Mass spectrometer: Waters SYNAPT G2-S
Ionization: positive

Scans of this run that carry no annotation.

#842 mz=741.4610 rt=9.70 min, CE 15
strong (>30%): 741.4584
medium (5-30%): 133.0868
weak (<5%): 710.1068 669.4099 723.7074 533.3267 89.0594 689.4158 739.8082 726.2413 719.4585 417.2433 730.0552 103.0755 641.8804 733.9517 595.3685 630.3781

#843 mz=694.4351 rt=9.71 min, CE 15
strong (>30%): 694.4329
medium (5-30%): 89.0594 199.0928 177.1122 666.2193 227.1236 475.2869 462.2775 685.7505 668.8190 133.0848 692.9200
weak (<5%): 667.4171 667.8962 670.4243 665.4059 652.3912 663.1789 564.3455 213.1141 670.7500 534.3303

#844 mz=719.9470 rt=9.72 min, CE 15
strong (>30%): 719.9447
medium (5-30%): 89.0604 718.4450 177.1124 133.0876 709.4439 692.4131 707.0373 710.1075 709.7546 674.4154 706.6366 706.8334

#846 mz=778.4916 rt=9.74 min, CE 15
strong (>30%): 778.4971 89.0609
medium (5-30%): 754.9440 133.0869 755.9622 745.0746 760.4666 753.5999 765.4709 679.4115 191.1292 769.4648 213.1107 548.6740 510.5100

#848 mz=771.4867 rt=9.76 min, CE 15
strong (>30%): 771.4834
medium (5-30%): 89.0608 727.1155 757.4703 733.9607 759.2641
weak (<5%): 769.4581 759.4725 761.6635 757.2177 723.4485 673.4052 768.4792

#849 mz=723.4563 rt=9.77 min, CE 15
strong (>30%): 723.4547
medium (5-30%): 133.0859 89.0600 417.2453 642.3986 674.2732 695.4222 695.4352 700.0040 721.4257 707.3763 516.5566 607.3660 681.4202 366.2100 491.2798 717.1106 59.0500 694.4347 712.0472 714.1429 662.8955

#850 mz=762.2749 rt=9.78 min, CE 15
strong (>30%): 762.2659 762.2804
medium (5-30%): 184.0738 89.0604 760.7327 726.6478 760.6540 745.7125 133.0869 741.4566 695.4343 665.4135 745.9644 760.7111 760.6246 709.4454

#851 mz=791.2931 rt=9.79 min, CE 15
strong (>30%): 791.2915
medium (5-30%): 789.7468 789.4905 780.4720 789.7302 780.0760 89.0597 753.4641
weak (<5%): 789.6879 746.4565 774.0739 736.2974 774.4738 768.6708 764.4689 743.7852

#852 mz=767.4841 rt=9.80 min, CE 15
strong (>30%): 767.4777
medium (5-30%): 89.0605 753.4703 740.4701 753.2719 753.8632 753.0753 765.8104 668.2648 741.9619 758.4819 702.4359 741.6176 756.4791
weak (<5%): 735.8608 738.7249 749.8573 636.5811 654.4335 724.9589 748.3688 759.4892

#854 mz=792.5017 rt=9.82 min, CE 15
strong (>30%): 774.9835 782.9682 133.0860 790.9723 89.0607 782.8301 745.4266 717.9361 790.4753 782.6826 779.8955 776.1434 735.8700 768.1433 784.8861 735.4735 753.4658

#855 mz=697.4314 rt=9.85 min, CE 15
strong (>30%): 697.4311
medium (5-30%): 89.0599 133.0879 686.4226 688.5679 672.9173 544.5765 475.2915 688.7601 417.2456 687.5984 666.4144 177.1134 550.4263 680.4244 519.3252 403.2305 688.9917 508.9073 421.2549 675.5821 637.3815

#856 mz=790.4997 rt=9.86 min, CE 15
strong (>30%): 790.5088 89.0597 777.0668 743.9509 133.0869 779.4826 750.6704 761.6354 767.2318 781.3089 608.3706
medium (5-30%): 518.8151 779.6786 759.1237 103.0768

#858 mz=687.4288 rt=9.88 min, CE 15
strong (>30%): 687.4335
medium (5-30%): 89.0600 665.7380 659.6128 678.9973 652.3990 677.2087 650.4212 505.3027 677.2267 666.4155 653.6206 678.4108 672.4141 461.2722 227.1283 446.2678 685.7501

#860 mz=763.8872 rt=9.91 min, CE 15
strong (>30%): 753.4573 763.8889 537.3245 431.2612 753.2979 89.0595 753.2664 736.6213 750.6576 753.6461 746.0139 714.7822 758.4547 750.4622 738.4539 743.5997 736.2679 753.4814 417.2458 736.7853 717.7700 750.6776

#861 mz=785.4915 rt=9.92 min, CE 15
strong (>30%): 785.4857 785.5018
medium (5-30%): 184.0738 753.2723 774.0787 771.4724 770.9713 773.4846 761.0350 774.2745 783.4811 768.4804 133.0870 707.6024
weak (<5%): 760.6373 730.5777 771.4913 775.4734

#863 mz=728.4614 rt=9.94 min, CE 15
strong (>30%): 649.0660 726.6526 726.8529 89.0596 133.0858 659.1497 718.1625 718.4449 712.9451 719.4399 719.7761 717.8484 656.4127 697.6301 678.2576 726.9561 612.0547 680.4221 723.1034

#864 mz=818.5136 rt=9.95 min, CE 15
strong (>30%): 818.5098
medium (5-30%): 792.9941 806.2943 792.8292 806.4999 811.9532 658.4068 794.2903 803.0989 778.6537 789.9033 750.9665 538.0141 790.4831
weak (<5%): 758.3009 636.2179 795.1539 801.0043 775.7284 744.1146 815.7861 797.7062

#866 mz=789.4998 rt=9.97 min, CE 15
strong (>30%): 789.4993 756.2711 645.3925
medium (5-30%): 737.6654 776.4795 756.8647 723.4431 768.6451 764.7182 771.4557 776.2871 767.4968 746.0699 89.0604 771.4818 787.8252 764.1884 727.0550 780.6537 742.6236 777.9830

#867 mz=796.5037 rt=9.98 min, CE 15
strong (>30%): 796.5045
medium (5-30%): 89.0605 782.2383 765.2823 774.9670 765.0688 775.1418 794.9030 768.3380
weak (<5%): 794.8434 773.6541 778.4765 782.4993 133.0854 785.4872 768.1441 794.4827 764.8593 771.4595

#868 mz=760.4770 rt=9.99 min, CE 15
strong (>30%): 760.4778
medium (5-30%): 184.0741 747.4697 744.8007 747.6673 727.0437 750.4573 751.1277
weak (<5%): 710.4398 710.8305 507.4984 747.2642 725.4514 665.4084 627.6260 751.4622 729.4538

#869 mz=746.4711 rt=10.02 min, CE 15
strong (>30%): 746.4713 744.6592
medium (5-30%): 733.0494 89.0594 724.9485 572.5458 738.7802 723.6831 674.4274 709.2487 592.8652 710.1802 732.4742 721.6233 533.3252 740.4518 504.9669 733.4688

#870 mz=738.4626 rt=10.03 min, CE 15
strong (>30%): 738.4623
medium (5-30%): 727.4484 727.2594
weak (<5%): 709.4389 590.3721 732.0421 729.2898 690.4282 649.4073 133.0875 726.6410 461.2755 720.4597 704.4373 723.7570 723.4677 596.3876 692.5997 708.8583 709.2352 686.4088 464.9596

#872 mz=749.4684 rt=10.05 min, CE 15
strong (>30%): 749.4667
medium (5-30%): 718.4500 89.0607 726.7882 747.8247 738.4622 726.9542 747.4537 738.8712 739.0822 716.4621 689.9462 747.8821 713.4425 717.1257 728.7908
weak (<5%): 732.4506 438.3387 724.4368 718.2488 665.3995 736.4653

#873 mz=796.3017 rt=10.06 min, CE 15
strong (>30%): 794.6873 794.3073 785.8926 89.0591 768.4667 785.4976 765.0824 778.4875 767.7666 720.6930 724.6556 783.6481 770.6192 794.6551 766.2562 781.9996 729.2878 757.7256 771.4822

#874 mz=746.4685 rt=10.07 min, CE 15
strong (>30%): 746.4667
medium (5-30%): 89.0598 721.2463 733.0525 437.2664 540.3389 683.0356 712.8448 549.3348 191.1264 500.3003 712.9512 133.0879 578.6376 721.0584 729.4550 734.1185 635.4019 695.4113 721.6453 357.8839

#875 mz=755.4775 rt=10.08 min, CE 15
strong (>30%): 755.4702 89.0597 755.4825 746.2943
medium (5-30%): 697.9382 713.9298 734.9417 686.5261 718.4558 707.5561 735.8347 533.3274 741.3004 709.4431 447.2550 733.4453 744.2935 663.5730 512.0558 431.2610 747.7358 133.0857

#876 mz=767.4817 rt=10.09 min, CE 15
strong (>30%): 767.4804
medium (5-30%): 756.4821 755.8150 133.0856
weak (<5%): 753.4714 756.4647 691.4240 727.2133 479.9641 746.6506 89.0609 741.4613 745.3198 756.1273 707.4570 756.4508 755.9595 669.4219 606.9338 755.9734 756.2843 508.2986

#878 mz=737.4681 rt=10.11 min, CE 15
strong (>30%): 737.4637
medium (5-30%): 726.9355 724.4486 724.2565 731.4798 637.0075 732.7854 89.0595 133.0864 642.5928 558.3538 716.4435 700.6390 713.1891 718.4406 731.4379 711.8497 503.3175 559.0882 711.0051 704.6423 706.4379

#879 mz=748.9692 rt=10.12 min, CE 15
strong (>30%): 748.9585 748.9744 738.8568 736.9391 721.7773
medium (5-30%): 724.2486 89.0608 731.5860 690.4401 417.2461 133.0874 727.4541 709.4307 747.0604 714.4434 697.8284 726.9660 665.4132 735.3422 655.9723 738.2495 719.9067

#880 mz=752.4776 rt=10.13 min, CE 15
strong (>30%): 752.4864 752.4714
medium (5-30%): 721.2417 739.0833 739.0592 741.2791 738.6458 721.6504 734.3303 730.1029 676.1359 742.1552 738.2681 738.6630 718.6448 712.2867 727.1117 715.8321 741.4683 734.9487 738.9584 721.4514

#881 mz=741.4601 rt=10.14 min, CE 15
strong (>30%): 741.4619
medium (5-30%): 731.9526 89.0606 709.4529 727.4615 709.7830 727.1005
weak (<5%): 731.7791 686.9882 729.4429 729.9578 709.4216 717.4501 432.2690 723.1895 661.4233 688.6078 731.1198 649.4054 662.5173 727.8320

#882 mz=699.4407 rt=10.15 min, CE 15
strong (>30%): 699.4326
medium (5-30%): 177.1140 650.9034 682.5743 675.9294 680.4221 616.7610 694.0914 690.7572 693.4448 658.5549 683.6185 627.5370 697.6013 89.0599 591.3589 679.4282 690.2318 585.8609 659.8906 554.2191 590.4036

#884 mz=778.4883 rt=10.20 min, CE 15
strong (>30%): 778.4832
medium (5-30%): 89.0614 770.3170 747.6459 760.6742 454.2818 729.4594 758.6201 759.9407 764.2307 708.2899 771.1058 717.1088 644.8497 726.9404 709.2591 755.6461 765.4697 767.6797 59.9743 636.4051

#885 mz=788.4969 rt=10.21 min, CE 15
strong (>30%): 788.5012
medium (5-30%): 778.1471 756.4813 778.9949 773.6745 177.1133 748.4646 759.2717 759.4684 759.0686 714.6116 711.4539 504.3159 770.4769 720.9454 778.4705 779.0989 774.0737 732.9501

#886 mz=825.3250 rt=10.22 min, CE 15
strong (>30%): 823.4999 823.7105 797.6650 809.4948 814.6826 800.0990 823.6920 823.7280 706.1849 804.7936 729.8571 513.3248 89.0597 822.8190 814.9202 133.0870 825.3311 743.1864 504.8034 562.7005

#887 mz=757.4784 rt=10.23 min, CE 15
strong (>30%): 757.4684 184.0707 710.4443
medium (5-30%): 89.0612 744.4673 549.3247 715.4506 459.2937 753.4547 744.8579 733.8516 745.9013 592.8588 658.2238 213.1084 748.4642 642.3696 732.2483 177.1124 724.0172 491.3047

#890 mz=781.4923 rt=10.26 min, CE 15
strong (>30%): 184.0725 781.4982 770.8890 764.4736 753.8105 724.1374 772.9786 747.4755 748.0445 776.5156 767.4765 773.1375 753.6478
medium (5-30%): 578.1058 723.9969 646.6602 767.7339 742.7484 577.3473 776.3018 133.0851 753.7724

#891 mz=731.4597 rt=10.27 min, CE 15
strong (>30%): 731.4524
medium (5-30%): 89.0600 382.8929 729.8649 425.2644 636.3905 721.4373 679.4224 710.4307 657.4095 417.7581 619.5532 715.2419 551.7319 709.8015 652.9116 519.3027 719.1204 133.0882 718.6386 582.6894 720.4427

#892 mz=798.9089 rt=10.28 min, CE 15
strong (>30%): 89.0598 133.0860 789.8329 554.3482 773.1473 785.7004 797.2988 659.8077 791.2189 652.8588 606.8782 753.0821 768.6176 788.2943 621.3717 748.9576 359.2035 797.1122 763.1553 741.2711 718.1661 773.4883

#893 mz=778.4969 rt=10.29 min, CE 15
strong (>30%): 778.4988
medium (5-30%): 764.8796 754.3660 744.4713 505.0568 431.2564 683.2136 650.4146 764.8585 769.4778 776.8650 89.0594 715.9510 776.5547 133.0865 765.9486 768.8040 510.1452 570.8369 750.2828 751.1236 199.0926

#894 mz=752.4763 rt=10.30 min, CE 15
strong (>30%): 752.4784
medium (5-30%): 741.3008 750.2787 723.6639 741.8681 742.2003 721.2618 89.0614 697.4243 750.6848 309.3565 530.0809 741.4609 658.6498 712.9592 731.6041 741.9668 723.8596 726.1140 189.1459 734.4616 720.6451

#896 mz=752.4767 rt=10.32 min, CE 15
strong (>30%): 752.4796
medium (5-30%): 89.0603 743.3126 750.6403 729.6077 741.4677 702.2782 739.0670 720.8568 741.6059 724.2648 387.2343 730.0613 707.4244 714.0468 716.4604 741.2269 718.4435 747.4722 710.4443 741.6706 721.2951

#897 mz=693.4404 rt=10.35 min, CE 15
strong (>30%): 693.4431 691.8305 683.4113 524.9998 691.8203 418.2547 686.7018
medium (5-30%): 648.0121 484.9633 641.3796 197.1199 617.8953 685.4383 403.2255 673.1727 661.0754 117.0892 213.1100 668.4692 551.5903 647.0616 505.2982

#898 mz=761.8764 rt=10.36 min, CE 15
strong (>30%): 761.8795
medium (5-30%): 89.0602 760.2282
weak (<5%): 745.7083 745.4620 184.0750 750.0858 759.6095 732.6653 741.2892 741.6165 728.4523 651.0878 760.3060 644.0643 753.7536 753.6458 417.2425 747.0844 747.6759 731.7341 749.8586

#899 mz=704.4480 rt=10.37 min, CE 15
strong (>30%): 704.4484 89.0594 497.8187 695.0028 431.2594
medium (5-30%): 679.7551 177.1142 653.5834 644.3940 676.6262 482.0994 373.2150 597.1297 663.1078 612.3612 601.4525 694.6015 515.4628 668.4236 678.0781 695.2099 678.0986

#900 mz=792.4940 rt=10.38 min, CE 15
strong (>30%): 792.5019
medium (5-30%): 782.0926 551.9449 779.4896 761.8790 759.4583 781.0516 769.1102 779.7028 783.0459 620.7202 746.2324 768.2667 761.6840 782.3058 640.3957 743.9745 781.8992 89.0602 756.2650 740.8339 768.7384

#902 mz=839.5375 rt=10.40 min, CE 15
strong (>30%): 839.5324 839.5486
medium (5-30%): 782.6535 823.0104 807.7610 782.8362 829.5238 837.7275 806.1052 792.9929 826.2800 762.6967 798.7546 771.4685 726.7998 814.9091 749.8790 827.1138 807.6569 811.1297 831.0417 824.7709

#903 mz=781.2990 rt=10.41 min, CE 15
strong (>30%): 89.0603 779.6751 768.4630 779.4830 750.4810 770.8774 779.1855 753.6481 753.8334 585.3322 644.1450 767.4858 184.0706 759.3084 756.2949 452.2826 600.7263 744.2986 779.7036 563.3286 716.1417 768.1795

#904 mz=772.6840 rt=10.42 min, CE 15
strong (>30%): 771.0733 742.1198 771.0887 762.0721 89.0605 736.8763 751.2893 743.4835 744.2725 755.9997 728.1202 770.9849 656.8200
medium (5-30%): 754.4563 761.2998 760.2299 768.4792 685.4240 759.4792 751.4122 446.0220 765.1349

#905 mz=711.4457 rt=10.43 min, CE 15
strong (>30%): 711.4536 697.6354 685.6226 89.0606 565.4663 706.9243 497.8097 680.6670 705.4230 674.2245 702.4372 695.8081 577.3530 700.4443
medium (5-30%): 687.0870 584.6362 674.6136 665.0565 684.9502 650.9087 680.8211 697.2289

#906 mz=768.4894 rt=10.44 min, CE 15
strong (>30%): 768.4780
medium (5-30%): 741.6726 756.0742 753.2755 733.6153 743.7886 673.4061 765.9099 699.6102 548.0162 753.4780 568.6956 741.7899 756.6365 735.0700 654.1484 159.1374 665.4104

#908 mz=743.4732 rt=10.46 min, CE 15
strong (>30%): 743.4675
medium (5-30%): 729.8577 89.0579 713.6201 473.4495 741.8720 733.7839 723.0455 607.3688 704.4722 741.8055 716.9523 720.7335 719.9371 680.0798 700.6709 612.3881 732.8458 445.2745 676.9095

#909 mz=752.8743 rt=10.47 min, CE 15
strong (>30%): 752.8655 752.8835
medium (5-30%): 741.2888 740.9822 89.0604 650.4053 133.0866 589.8248 671.4271 490.9711 543.6580 427.2542 738.6611 726.6228 741.5637 750.2659 741.6536 724.5247 688.2319 345.1825 739.0621 749.5415

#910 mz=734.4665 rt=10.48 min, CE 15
strong (>30%): 734.4689
medium (5-30%): 727.2311 213.1107 89.0591 724.5980 713.7198 707.5845 676.6335 725.2200 490.6883 628.3701 721.2366 446.2769 499.9695 721.4636 719.7165 709.7056 693.1833 710.9485 728.6313 585.3663 689.3962

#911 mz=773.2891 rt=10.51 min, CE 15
strong (>30%): 773.2886
medium (5-30%): 771.2408 759.0642 716.0046 736.4579 741.4670 771.4797 748.6562 718.0546 746.4592 743.6176 726.9464 771.2256
weak (<5%): 745.9653 629.3621 697.1039 755.4807 215.1437 387.2316 771.4221

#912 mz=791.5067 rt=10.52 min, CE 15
strong (>30%): 791.5150 791.5032 789.9926 779.8884 779.7108 445.2799 752.4809 777.4642
medium (5-30%): 743.4742 781.4918 764.9797 770.7416 726.6523 728.4704 789.9233 571.0840 784.4523 774.7524 748.9434 756.2704

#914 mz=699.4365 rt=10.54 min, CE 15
strong (>30%): 667.8161 688.6489 688.4401 680.2697 690.9662 699.4353 686.2296 639.4084 672.7433 689.4272 530.4277 430.2709 697.8347 636.8944 688.8287 686.6730 475.5510 674.8423 681.6033 688.5608 658.3895 614.3961

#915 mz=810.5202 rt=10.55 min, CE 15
strong (>30%): 810.5159
medium (5-30%): 797.6873 800.5002 800.1531 799.8347 752.4615 810.5307 781.8929 771.2350 777.0870 775.1689 133.0840 723.6933 794.5008 759.7718 516.8114 797.4822 611.3815 625.8935 574.1658 799.8049 785.2967

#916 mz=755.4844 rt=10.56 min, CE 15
strong (>30%): 755.4815 679.4361 728.7869
medium (5-30%): 630.5305 704.9421 634.6226 87.0437 734.8588 743.2958 569.8640 731.0751 648.7932 471.1534 583.5623 744.4464 744.5292 744.8757 726.7791 701.0166 753.4663 744.1600 741.4698

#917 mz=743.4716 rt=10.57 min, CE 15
strong (>30%): 743.4670
medium (5-30%): 721.7930 732.4528 714.6100 729.8550 741.8489 680.4259 475.7793 638.9965 728.2037 373.2361 733.7878 721.1485 687.9412 301.6855 735.9693 741.9260 732.4439 440.0677 592.6940 718.2494 725.6983
